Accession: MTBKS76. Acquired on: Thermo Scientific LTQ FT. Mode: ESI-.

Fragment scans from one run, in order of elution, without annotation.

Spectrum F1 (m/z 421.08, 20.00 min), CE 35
352.04:15 352.92:24 375.03:999 376.01:121

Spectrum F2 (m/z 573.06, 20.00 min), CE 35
191.02:36 206.98:11 304.08:11 347.98:59 348.98:25 349.86:37 353.03:999 353.94:10 476.15:10 503.22:18 504.19:20 504.95:35 512.95:13 514.73:12 525.05:240 526.16:104 526.87:115 527.89:26 535.01:10 553.48:14

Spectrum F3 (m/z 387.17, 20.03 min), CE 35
113.06:14 119.06:17 131.00:11 142.94:16 162.94:999 164.04:114 178.93:33 206.99:254 208.09:30 209.07:15 225.10:76 297.74:13 318.91:61 319.71:17 328.98:25 339.84:20 340.90:69 341.93:76 343.11:14 344.02:34 347.81:111 349.90:17 369.01:170 370.08:30

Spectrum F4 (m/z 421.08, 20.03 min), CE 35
351.86:11 352.89:24 375.02:999 375.99:114

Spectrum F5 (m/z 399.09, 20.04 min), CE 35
130.79:11 160.92:22 166.88:11 211.70:13 216.99:12 218.94:999 219.95:49 221.03:26 225.02:16 279.12:11 298.83:29 309.95:16 317.89:11 318.88:14 330.84:221 331.79:52 333.98:27 340.76:38 342.69:23 351.66:77 352.42:18 353.04:202 354.68:118 355.89:34 356.51:12 357.24:20 362.18:35 366.26:14 374.96:12 379.26:29 381.36:22 382.10:10

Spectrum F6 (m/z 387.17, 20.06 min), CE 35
113.03:20 143.01:17 145.10:11 161.02:22 162.99:999 164.07:102 179.01:24 207.02:282 208.03:36 209.11:19 225.04:72 318.85:39 328.81:26 340.08:13 341.00:54 341.93:29 343.04:23 344.03:31 347.97:73 349.64:21 369.07:193 370.18:44

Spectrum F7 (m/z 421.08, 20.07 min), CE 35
351.93:14 352.85:29 375.02:999 376.00:115

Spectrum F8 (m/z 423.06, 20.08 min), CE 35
181.03:15 240.92:999 241.94:72 286.92:75 354.20:11 354.90:25 375.04:71 376.03:215 377.03:65 387.09:103 403.84:30 405.07:21

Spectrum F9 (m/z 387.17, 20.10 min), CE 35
112.96:15 163.04:999 164.11:104 179.00:16 207.10:185 207.99:16 225.17:39 226.02:10 247.92:20 317.95:14 318.80:18 328.76:15 340.87:39 342.04:28 343.16:22 344.20:37 347.92:74 348.80:10 369.17:128 370.15:22

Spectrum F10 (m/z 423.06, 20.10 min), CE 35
181.03:24 240.99:999 242.07:71 286.90:73 354.81:50 375.22:45 376.02:183 376.97:45 387.08:117 403.95:46 405.05:20

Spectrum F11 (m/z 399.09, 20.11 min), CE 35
160.93:62 177.03:14 217.94:11 218.91:999 219.93:28 222.84:11 235.20:11 263.99:15 292.98:21 309.24:20 311.24:12 311.95:18 325.23:11 328.73:21 330.00:55 330.83:251 331.93:71 340.86:32 347.99:11 351.88:43 353.00:188 353.81:58 354.75:68 355.85:23 356.77:30 363.14:42 381.15:33 398.95:24

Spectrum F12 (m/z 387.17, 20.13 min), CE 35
112.91:25 118.75:11 142.91:10 163.02:999 164.12:120 178.91:11 207.02:179 207.99:21 208.98:30 225.11:40 318.88:17 328.91:35 341.12:37 342.04:11 344.13:26 347.88:37 348.94:12 369.09:185 370.19:45

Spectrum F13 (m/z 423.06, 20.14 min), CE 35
180.96:15 240.90:999 241.99:68 286.89:77 353.74:13 354.82:44 375.39:29 376.07:133 376.96:60 387.20:152 404.02:35 404.93:22

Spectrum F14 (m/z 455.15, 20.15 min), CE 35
292.96:19 375.11:37 387.09:484 388.22:107 409.10:999 410.09:187 411.24:17 412.01:76

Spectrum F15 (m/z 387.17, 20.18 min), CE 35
118.93:17 163.13:999 164.14:94 178.86:15 206.98:192 208.04:21 209.04:20 225.05:16 226.23:12 318.87:23 339.90:10 341.20:32 342.25:23 343.99:10 347.86:45 369.23:126 370.11:29

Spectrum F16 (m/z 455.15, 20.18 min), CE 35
223.11:13 293.01:12 375.15:23 387.09:572 388.19:117 407.88:23 409.09:999 410.07:236 410.92:19 411.97:74

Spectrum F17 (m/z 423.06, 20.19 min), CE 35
167.06:13 172.96:11 181.09:19 207.06:11 223.11:16 226.06:10 240.96:999 242.05:57 249.10:11 286.82:201 287.89:16 338.72:11 353.91:25 354.83:102 355.98:21 364.87:14 376.04:192 376.99:83 377.81:12 378.89:15 387.07:250 403.90:60 404.91:33

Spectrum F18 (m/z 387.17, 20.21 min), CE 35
112.86:14 118.98:28 143.02:16 163.03:999 164.10:77 179.02:11 207.07:180 208.07:30 209.06:46 223.08:13 224.04:19 225.13:19 318.98:23 341.15:34 342.24:31 347.83:43 348.93:14 369.18:171 370.33:16

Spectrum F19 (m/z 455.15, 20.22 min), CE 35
223.11:27 292.93:30 318.90:21 375.04:23 387.03:530 388.09:100 409.02:999 410.03:224 411.42:54 412.04:64 412.97:10 436.05:12

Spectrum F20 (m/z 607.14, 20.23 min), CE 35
206.93:13 218.92:76 220.01:45 220.90:94 227.05:13 298.91:19 304.17:47 342.11:20 383.37:27 384.98:38 386.00:50 387.15:999 388.16:22 405.12:41 428.88:14 455.08:39 464.70:23 468.78:12 506.02:14 515.79:29 523.06:35 534.56:12 537.36:102 538.44:72 539.06:84 539.83:28 549.98:15 559.15:68 560.63:238 561.47:117 562.28:22 563.07:35 563.98:29 585.31:22 589.64:15 591.73:13

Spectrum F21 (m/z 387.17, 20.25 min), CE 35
112.98:25 118.95:20 142.84:15 149.02:11 161.11:21 163.01:999 164.03:125 178.88:28 207.02:247 208.11:27 209.15:20 223.04:68 224.10:70 225.11:18 318.83:40 328.81:35 340.99:58 342.03:33 344.14:59 347.84:40 349.70:22 369.14:121 370.16:25

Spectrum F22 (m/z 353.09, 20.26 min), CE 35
173.01:72 179.06:86 190.92:999 191.93:75 293.86:15 294.85:42 296.91:17

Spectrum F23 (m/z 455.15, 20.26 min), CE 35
223.01:52 224.16:18 293.00:16 294.07:13 370.48:22 374.98:23 375.99:10 386.06:31 387.09:436 388.14:76 407.43:17 409.03:999 409.96:230 410.97:28 411.83:91

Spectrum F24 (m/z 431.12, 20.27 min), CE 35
179.11:25 207.04:10 223.10:54 224.84:24 304.06:13 347.73:22 362.94:12 363.71:11 384.94:999 386.01:49

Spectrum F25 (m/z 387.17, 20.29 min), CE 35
112.88:39 119.04:11 131.04:12 143.04:17 161.04:10 162.99:999 164.05:104 178.70:12 207.03:376 208.14:38 209.24:26 220.96:16 223.06:140 224.02:168 225.07:28 299.09:14 317.95:17 318.79:73 328.87:30 340.10:42 340.97:75 341.92:54 342.80:14 344.04:35 347.86:84 348.87:27 349.81:17 367.75:19 369.05:245 369.97:62

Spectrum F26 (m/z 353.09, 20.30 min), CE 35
173.00:23 179.00:50 191.00:999 191.98:67 294.87:18

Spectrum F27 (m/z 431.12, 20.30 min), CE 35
178.91:19 223.05:48 347.71:16 362.79:16 384.99:999 385.99:38

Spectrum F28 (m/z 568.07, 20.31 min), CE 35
207.04:201 218.95:20 221.02:10 304.16:160 305.09:11 322.87:16 325.01:21 347.83:999 348.87:92 358.93:31 359.99:11 370.01:12 387.17:28 388.05:24 390.11:11 415.09:15 432.13:19 452.77:14 455.19:14 477.01:18 484.82:21 499.01:70 500.06:43 500.80:104 508.81:23 520.70:762 521.74:209 522.84:92 524.03:23 525.27:36 526.91:19 528.86:16 532.08:12 548.89:44 549.78:26 560.76:12

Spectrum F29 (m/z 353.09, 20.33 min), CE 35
173.00:15 179.01:55 191.03:999 191.96:72 294.96:16

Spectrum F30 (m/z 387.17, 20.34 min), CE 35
113.02:17 119.11:44 131.12:16 143.00:26 145.34:11 160.95:35 163.02:999 164.10:106 178.87:53 207.06:702 207.98:52 209.10:30 223.03:389 224.07:467 225.08:88 247.91:27 266.02:12 277.89:10 289.08:17 295.92:12 298.07:21 318.89:119 328.11:11 328.92:51 340.99:114 342.02:111 343.00:65 344.10:71 347.84:138 348.92:19 349.99:30 357.15:12 363.88:11 368.05:20 369.06:285 369.97:52
